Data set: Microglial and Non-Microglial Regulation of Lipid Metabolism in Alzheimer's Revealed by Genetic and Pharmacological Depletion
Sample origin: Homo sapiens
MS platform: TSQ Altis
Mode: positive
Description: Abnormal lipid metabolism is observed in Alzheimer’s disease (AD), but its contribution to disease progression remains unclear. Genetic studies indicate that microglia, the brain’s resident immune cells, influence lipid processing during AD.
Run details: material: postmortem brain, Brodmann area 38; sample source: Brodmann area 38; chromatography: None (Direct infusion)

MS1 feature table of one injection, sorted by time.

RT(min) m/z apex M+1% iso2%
5.29 942.0 2.5e5 - -
5.30 971.6 4.9e5 - -
5.30 633.5 4.8e5 61 -
5.32 773.6 6.0e5 - -
5.32 954.1 3.5e5 - -
5.32 949.0 2.6e5 90 -
5.33 840.6 4.4e5 - -
5.33 648.4 4.2e5 - -
5.33 699.2 3.0e5 - -
5.33 728.3 2.7e5 - -
5.33 837.7 2.6e5 - -
5.33 676.1 2.6e5 - -
5.34 699.9 4.3e5 - -
5.34 718.6 2.9e5 - -
5.34 897.6 2.7e5 77 -
5.34 968.7 2.7e5 - -
5.34 704.6 2.5e5 - -
5.36 754.6 8.1e5 - -
5.36 903.8 4.4e5 65 -
5.36 636.0 3.3e5 - -
5.36 654.7 3.3e5 - -
5.36 959.3 3.2e5 - -
5.36 919.0 2.5e5 - -
5.37 691.2 3.5e5 - -
5.37 962.7 2.9e5 - -
5.37 961.5 2.8e5 - -
5.37 639.3 2.6e5 - -
5.37 884.3 2.5e5 - -
5.38 669.5 8.4e5 - -
5.38 810.4 3.8e5 - -
5.38 900.8 3.5e5 - -
5.38 668.6 3.2e5 - -
5.38 692.0 3.0e5 - -
5.38 828.0 2.8e5 - -
5.38 667.5 2.6e5 - -
5.38 898.7 2.6e5 - -
5.40 630.0 4.4e5 - -
5.40 731.1 3.4e5 - -
5.40 707.4 3.3e5 - -
5.40 713.8 3.2e5 - -
5.40 915.3 3.0e5 - -
5.40 941.6 2.8e5 74 -
5.40 981.5 2.6e5 - -
5.40 625.1 2.6e5 - -
5.40 852.9 2.5e5 - -
5.41 711.5 5.8e5 - -
5.41 808.6 5.2e5 - -
5.41 905.6 2.8e5 - -
5.41 649.1 2.5e5 - -
5.42 664.4 2.8e5 - -
5.42 828.5 2.8e5 - -
5.42 745.0 2.7e5 - -
5.42 635.2 2.6e5 - -
5.42 662.6 2.4e5 - -
5.44 980.2 2.6e5 - -
5.44 881.2 2.4e5 - -
5.45 772.7 7.1e5 - -
5.45 647.4 3.9e5 - -
5.45 746.4 3.2e5 - -
5.45 665.3 2.7e5 - -
5.46 660.9 2.7e5 - -
5.46 841.7 2.7e5 - -
5.48 724.6 6.8e5 50 -
5.48 674.9 6.0e5 - -
5.48 722.3 3.1e5 - -
5.48 847.0 2.7e5 - -
5.48 923.2 2.7e5 - -
5.48 891.6 2.6e5 - -
5.49 604.9 4.0e5 - -
5.49 905.8 3.3e5 - -
5.49 726.8 3.1e5 - -
5.49 901.4 3.0e5 - -
5.49 646.6 2.8e5 - -
5.49 918.6 2.7e5 - -
5.49 887.6 2.6e5 - -
5.50 749.3 5.4e5 - -
5.50 748.5 4.5e5 - -
5.50 618.8 3.5e5 - -
5.50 829.8 3.5e5 - -
5.50 979.5 3.1e5 83 -
5.50 948.9 2.7e5 - -
5.50 903.3 2.7e5 - -
5.50 633.1 2.5e5 - -
5.50 927.0 2.4e5 - -
5.50 908.9 2.4e5 - -
5.52 886.3 3.1e5 - -
5.52 701.6 3.0e5 - -
5.52 689.6 2.8e5 - -
5.52 811.1 2.7e5 - -
5.52 928.2 2.5e5 - -
5.52 647.7 2.4e5 - -
5.53 927.6 6.2e5 - -
5.53 629.6 5.1e5 - -
5.53 709.3 3.1e5 - -
5.53 631.8 3.1e5 - -
5.53 892.3 2.9e5 76 -
5.53 858.6 2.9e5 - -
5.53 733.2 2.8e5 - -
5.53 840.4 2.8e5 - -
5.53 749.9 2.6e5 - -
5.53 883.4 2.5e5 - -
5.54 930.9 1.2e6 74 -
5.54 744.7 5.2e5 - -
5.54 808.1 2.9e5 - -
5.54 613.4 2.6e5 - -
5.54 655.0 2.5e5 - -
5.56 778.9 3.8e5 - -
5.56 631.2 3.8e5 - -
5.56 860.6 3.2e5 - -
5.56 875.8 2.4e5 - -
5.56 986.3 2.4e5 - -
5.57 651.4 5.7e5 - -
5.57 649.5 5.2e5 - -
5.57 869.9 4.8e5 59 -
5.57 748.8 3.3e5 - -
5.57 823.7 3.0e5 - -
5.57 853.5 3.0e5 - -
5.57 653.1 2.9e5 - -
5.57 617.4 2.7e5 - -
5.57 868.6 2.6e5 - -
5.57 897.8 2.5e5 - -
5.57 688.7 2.5e5 - -
5.57 716.4 2.4e5 - -
5.57 829.4 2.4e5 - -
5.58 607.4 5.8e5 42 -
5.58 746.7 3.7e5 - -
5.58 772.2 3.6e5 - -
5.58 882.6 3.2e5 - -
5.58 855.5 3.1e5 - -
5.58 938.2 3.1e5 - -
5.58 646.7 3.0e5 - -
5.58 912.5 2.9e5 - -
5.58 937.4 2.7e5 - -
5.58 896.4 2.6e5 - -
5.58 902.3 2.5e5 - -
5.58 923.6 2.4e5 - -
5.58 650.1 2.4e5 - -
5.58 917.5 2.4e5 - -
5.60 921.7 3.6e5 - -
5.60 920.0 3.5e5 - -
5.60 921.2 3.3e5 - -
5.60 731.9 2.6e5 - -
5.60 683.8 2.4e5 - -
5.60 702.7 2.4e5 - -
5.61 749.6 3.3e5 - -
5.61 704.2 2.9e5 - -
5.61 705.1 2.8e5 - -
5.62 836.2 2.7e5 - -
5.62 868.0 2.4e5 - -
5.62 743.2 2.4e5 - -
5.64 625.5 6.6e5 - -
5.64 718.9 3.1e5 - -
5.64 978.2 2.9e5 - -
5.64 745.6 2.8e5 - -
5.64 977.6 2.6e5 - -
5.65 752.6 1.2e6 - -
5.65 650.4 3.8e5 - -
5.65 661.0 2.8e5 - -
5.65 915.4 2.6e5 - -
5.65 899.2 2.5e5 - -
5.66 720.7 3.2e5 - -
5.66 671.5 3.0e5 - -
5.66 827.8 2.9e5 - -
5.66 952.5 2.8e5 65 -
5.66 707.9 2.8e5 - -
5.66 671.0 2.6e5 - -
5.66 906.3 2.5e5 - -
5.68 692.3 3.7e5 - -
5.68 881.1 3.7e5 - -
5.68 970.0 2.8e5 - -
5.68 716.0 2.6e5 - -
5.68 928.9 2.6e5 - -
5.69 725.5 5.2e5 58 -
5.69 753.2 4.9e5 - -
5.69 645.7 4.1e5 - -
5.69 869.6 3.4e5 - -
5.69 745.1 3.1e5 - -
5.69 661.6 2.8e5 - -
5.69 973.1 2.8e5 - -
5.69 863.7 2.7e5 - -
5.69 843.1 2.6e5 - -
5.69 865.2 2.5e5 - -
5.70 636.5 2.8e5 - -
5.70 971.7 2.4e5 - -
5.72 733.3 2.8e5 - -
5.72 885.3 2.5e5 - -
5.73 945.0 5.6e5 - -
5.73 674.7 5.1e5 - -
5.73 830.7 4.2e5 - -
5.73 675.8 3.7e5 - -
5.73 724.3 3.6e5 - -
5.73 605.6 2.5e5 - -
5.74 733.5 5.1e5 - -
5.74 853.5 5.1e5 - -
5.74 651.7 3.8e5 - -
5.74 854.1 3.0e5 - -
5.74 883.9 2.9e5 64 -
5.74 898.0 2.7e5 - -
5.74 655.8 2.6e5 - -
5.74 620.9 2.6e5 - -
5.74 615.7 2.6e5 - -
5.74 900.2 2.5e5 - -
5.74 962.6 2.5e5 - -
5.76 845.9 6.6e5 - -
5.76 665.6 3.7e5 - -
5.76 748.3 3.2e5 - -
5.76 668.2 2.7e5 - -
5.76 634.2 2.5e5 - -
5.76 660.5 2.4e5 - -
5.77 935.3 4.0e5 - -
5.77 664.9 3.2e5 - -
5.77 879.5 3.0e5 - -
5.77 664.0 3.0e5 - -
5.77 640.9 2.8e5 - -
5.77 666.3 2.6e5 - -
5.77 934.8 2.5e5 - -
5.78 642.3 4.3e5 - -
5.78 731.6 3.9e5 - -
5.78 641.7 3.2e5 - -
5.78 730.3 3.1e5 - -
5.78 639.7 2.7e5 - -
5.78 876.6 2.5e5 - -
5.78 616.0 2.4e5 - -
5.78 720.5 2.4e5 - -
5.80 946.9 2.0e6 - -
5.80 689.2 3.2e5 - -
5.80 620.4 3.1e5 - -
5.80 732.2 2.7e5 - -
5.80 917.2 2.5e5 - -
5.81 862.8 4.7e5 - -
5.81 696.5 4.0e5 - -
5.81 749.3 3.5e5 - -
5.81 632.2 3.1e5 - -
5.81 647.8 3.0e5 - -
5.81 633.0 3.0e5 - -
5.81 889.1 2.5e5 - -
5.81 624.8 2.5e5 - -
5.82 606.4 6.5e5 - -
5.82 813.6 5.7e5 - -
5.82 891.0 2.7e5 - -
5.82 705.5 2.6e5 - -
5.82 646.5 2.6e5 - -
5.82 612.2 2.5e5 - -
5.84 834.7 8.5e5 54 -
5.84 844.6 3.7e5 - -
5.84 617.7 3.6e5 - -
5.84 605.3 3.4e5 - -
5.84 619.2 3.2e5 - -
5.84 621.4 3.2e5 - -
5.84 707.2 3.1e5 - -
5.85 829.5 4.5e5 - -
5.85 828.6 3.6e5 - -
5.85 601.4 3.3e5 - -
5.85 748.6 3.2e5 - -
5.85 888.7 2.8e5 - -
5.85 602.2 2.7e5 - -
5.85 655.5 2.6e5 - -
5.85 887.4 2.5e5 - -
5.85 672.9 2.5e5 - -
5.85 744.2 2.5e5 - -
5.86 727.6 5.6e5 62 -
5.86 727.2 5.2e5 67 -
5.86 880.0 4.1e5 63 -
5.86 854.7 3.1e5 - -
5.86 943.7 2.6e5 - -
5.86 925.7 2.5e5 - -
5.86 874.4 2.5e5 - -
5.88 753.7 8.8e5 - -
5.88 904.6 4.8e5 - -
5.88 722.4 4.2e5 - -
5.88 747.8 4.1e5 - -
5.88 710.9 3.6e5 - -
5.88 686.5 3.6e5 68 -
5.88 825.6 3.0e5 - -
5.88 662.0 3.0e5 - -
5.88 719.3 2.5e5 - -
5.88 921.6 2.4e5 - -
5.89 781.7 9.9e5 - -
5.89 638.8 3.1e5 - -
5.89 643.0 3.0e5 - -
5.89 664.4 2.7e5 - -
5.89 997.3 2.6e5 - -
5.89 665.3 2.6e5 - -
5.89 878.1 2.5e5 - -
5.89 671.8 2.4e5 - -
5.89 661.3 2.4e5 - -
5.91 747.1 6.6e5 - -
5.91 787.8 4.9e5 - -
5.91 804.7 4.6e5 - -
5.91 746.1 4.5e5 - -
5.91 773.2 3.8e5 - -
5.91 865.6 3.5e5 - -
5.91 864.6 3.4e5 - -
5.91 657.7 3.3e5 - -
5.91 698.7 3.2e5 - -
5.91 666.8 3.2e5 - -
5.91 640.3 2.9e5 - -
5.91 656.8 2.7e5 - -
5.91 916.1 2.6e5 - -
5.92 643.6 2.8e5 - -
5.92 745.1 2.7e5 - -
5.92 842.0 2.6e5 - -
5.92 896.8 2.6e5 - -
5.92 963.4 2.4e5 - -
5.93 707.6 4.4e5 - -
5.93 705.0 3.4e5 - -
5.93 647.3 3.1e5 - -
5.93 731.2 2.8e5 - -
5.93 876.1 2.7e5 - -
5.95 613.5 5.3e5 - -
5.95 901.8 4.9e5 91 -
5.95 810.8 4.7e5 - -
5.95 676.5 3.2e5 - -
5.95 687.9 3.0e5 - -
5.95 717.7 2.7e5 - -
5.95 612.9 2.6e5 - -
5.95 729.8 2.4e5 - -
5.95 721.0 2.4e5 - -
5.95 620.9 2.4e5 - -
5.96 653.5 4.4e5 - -
5.96 934.0 3.4e5 - -
5.96 751.2 3.3e5 - -
5.96 726.6 3.1e5 - -
5.96 604.4 3.1e5 - -
5.96 716.1 2.8e5 - -
5.96 718.4 2.8e5 - -
5.96 636.0 2.6e5 - -
5.96 634.2 2.6e5 - -
5.96 622.4 2.6e5 - -
5.96 962.9 2.4e5 - -
5.96 646.8 2.4e5 - -
5.97 624.4 4.5e5 - -
5.97 878.6 4.0e5 - -
5.97 700.7 3.7e5 - -
5.97 823.2 2.9e5 - -
5.97 836.9 2.8e5 - -
5.97 690.8 2.8e5 - -
5.97 856.9 2.7e5 - -
5.97 871.8 2.7e5 - -
5.97 928.0 2.6e5 - -
5.97 650.1 2.6e5 - -
5.97 690.2 2.5e5 - -
5.97 627.0 2.4e5 - -
5.99 954.9 4.0e5 - -
5.99 850.7 3.8e5 - -
5.99 614.6 3.5e5 - -
5.99 998.7 2.8e5 - -
5.99 697.2 2.7e5 - -
5.99 665.4 2.6e5 - -
5.99 905.7 2.6e5 - -
5.99 944.6 2.4e5 - -
6.00 842.7 4.9e5 - -
6.00 844.9 4.3e5 - -
6.00 807.9 3.6e5 - -
6.00 704.4 3.0e5 - -
6.00 677.2 2.9e5 - -
6.00 607.1 2.8e5 - -
6.00 860.3 2.7e5 75 -
6.00 603.7 2.7e5 - -
6.00 678.6 2.6e5 - -
6.00 962.0 2.5e5 - -
6.00 880.5 2.5e5 - -
6.01 844.4 4.7e5 - -
6.01 846.6 4.6e5 - -
6.01 750.4 4.3e5 - -
6.01 918.9 3.3e5 71 -
6.01 856.5 2.9e5 - -
6.03 861.7 3.0e5 85 -
6.03 630.1 2.8e5 - -
6.03 829.5 2.7e5 - -
6.03 978.6 2.7e5 - -
6.03 672.9 2.6e5 - -
6.04 609.5 3.2e5 - -
6.04 879.0 3.0e5 - -
6.04 684.4 3.0e5 - -
6.04 633.5 3.0e5 - -
6.04 603.1 2.5e5 - -
6.04 616.3 2.4e5 - -
6.05 709.6 6.2e5 - -
6.05 810.6 3.5e5 - -
6.05 997.9 3.0e5 - -
6.05 895.7 2.8e5 - -
6.07 841.6 3.8e5 - -
6.07 719.1 2.8e5 - -
6.07 607.7 2.5e5 - -
6.07 938.6 2.5e5 - -
6.08 748.7 5.5e5 37 -
6.08 915.9 3.4e5 65 -
6.08 650.5 2.6e5 - -
6.08 944.1 2.5e5 - -
6.08 715.7 2.5e5 - -
6.09 705.6 4.7e5 - -
6.09 706.6 4.1e5 - -
6.09 723.9 4.0e5 - -
6.09 826.5 4.0e5 - -
6.09 808.4 3.8e5 - -
6.09 831.6 3.3e5 - -
6.09 933.7 3.3e5 - -
6.09 876.9 2.5e5 86 -
6.09 699.6 2.5e5 - -
